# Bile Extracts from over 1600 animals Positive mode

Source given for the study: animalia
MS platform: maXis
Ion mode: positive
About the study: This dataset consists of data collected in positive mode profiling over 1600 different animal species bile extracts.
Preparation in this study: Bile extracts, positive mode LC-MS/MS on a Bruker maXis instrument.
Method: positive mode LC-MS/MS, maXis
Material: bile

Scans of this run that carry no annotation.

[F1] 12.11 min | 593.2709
VS (over 60%): 593.2756
M (5 to 25%): 142.9380
W (up to 5%): 158.9634 159.0164 182.8914 184.8982 200.9482 216.9193 218.9198 226.9534 254.9793 267.0865 294.0276 298.0272 591.2612 591.2955 591.4502

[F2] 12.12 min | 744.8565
VS (over 60%): 200.9509
S (25 to 60%): 226.9501
M (5 to 25%): 134.9989 142.9315 158.9655 270.9723 294.9326 336.9255 343.1936 404.9037 410.8594 593.2675
W (up to 5%): 132.9919 155.0194 200.8963 227.9403 272.9461 277.2165 298.0088 362.9299 430.9170 447.8945 473.9081 594.2657

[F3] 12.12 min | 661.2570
VS (over 60%): 593.2736
S (25 to 60%): 594.2748
M (5 to 25%): 134.9965 158.9622 216.9255 226.9452 320.8680 591.2479 593.1638 594.2189 595.2815
W (up to 5%): 200.9525 222.9769 249.8834 420.8831 439.2076 593.1259 596.2915 659.5976

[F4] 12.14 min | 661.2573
VS (over 60%): 593.2744
S (25 to 60%): 594.2729
M (5 to 25%): 226.9457 593.1585 595.2532 595.2899
W (up to 5%): 142.9375 243.9276 591.2545 596.2804 661.2614

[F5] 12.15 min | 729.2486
VS (over 60%): 593.2691
M (5 to 25%): 226.9507 591.2435 593.1625 594.2741 595.2718
W (up to 5%): 158.9575 216.9281 336.9165 361.2318 594.1644 595.1826 661.2466

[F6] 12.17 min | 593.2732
VS (over 60%): 593.2697
M (5 to 25%): 142.9367
W (up to 5%): 120.9828 160.9597 184.8927 226.9498 250.9064 415.2923 473.2975 591.1779 591.2382 591.2704

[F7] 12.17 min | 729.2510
VS (over 60%): 593.2723
S (25 to 60%): 594.2766
M (5 to 25%): 226.9494 591.2618 593.1763 595.2750
W (up to 5%): 158.9635 200.9566 542.4855 591.1860 593.1289 661.2640 729.2465

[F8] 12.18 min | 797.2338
VS (over 60%): 593.2697
S (25 to 60%): 594.2723
M (5 to 25%): 216.9265 218.9212 226.9510 593.1508 595.2644 729.2527
W (up to 5%): 158.9636 200.9572 317.9008 318.9032 439.8087 595.0688 661.2057 661.2529 662.2630 730.2222

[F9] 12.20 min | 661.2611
VS (over 60%): 593.2706
S (25 to 60%): 594.2761
M (5 to 25%): 226.9503 595.2747
W (up to 5%): 158.9641 591.2510 661.2693

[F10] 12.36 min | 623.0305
VS (over 60%): 540.0056 623.0300
S (25 to 60%): 475.9890 558.0208
M (5 to 25%): 245.9330 269.9283 287.9263 331.9485 351.9650 353.9537 393.9698 413.9706 415.9676 455.9889 457.9861 477.9867 539.9316 541.0074
W (up to 5%): 289.9389 291.9308 329.9338 333.9507 351.9365 391.9775 393.8875 479.0005 496.0004 602.0437

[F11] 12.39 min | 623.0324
VS (over 60%): 540.0042 623.0365
S (25 to 60%): 393.9693 475.9959 477.9886 558.0118
M (5 to 25%): 125.9929 204.9760 269.9300 287.9486 289.9401 291.9338 292.9218 329.9560 331.9485 349.9555 351.9571 353.9567 373.9652 411.9867 413.9767 415.9676 455.9866 457.9920 476.9790 478.9890 540.9915 541.0145

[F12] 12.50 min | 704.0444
VS (over 60%): 644.0148
S (25 to 60%): 184.0708
M (5 to 25%): 643.8494 645.0115
W (up to 5%): 178.9759 236.9268 241.8742 250.9117 317.9488 588.2817 601.9395 643.9125 644.9359
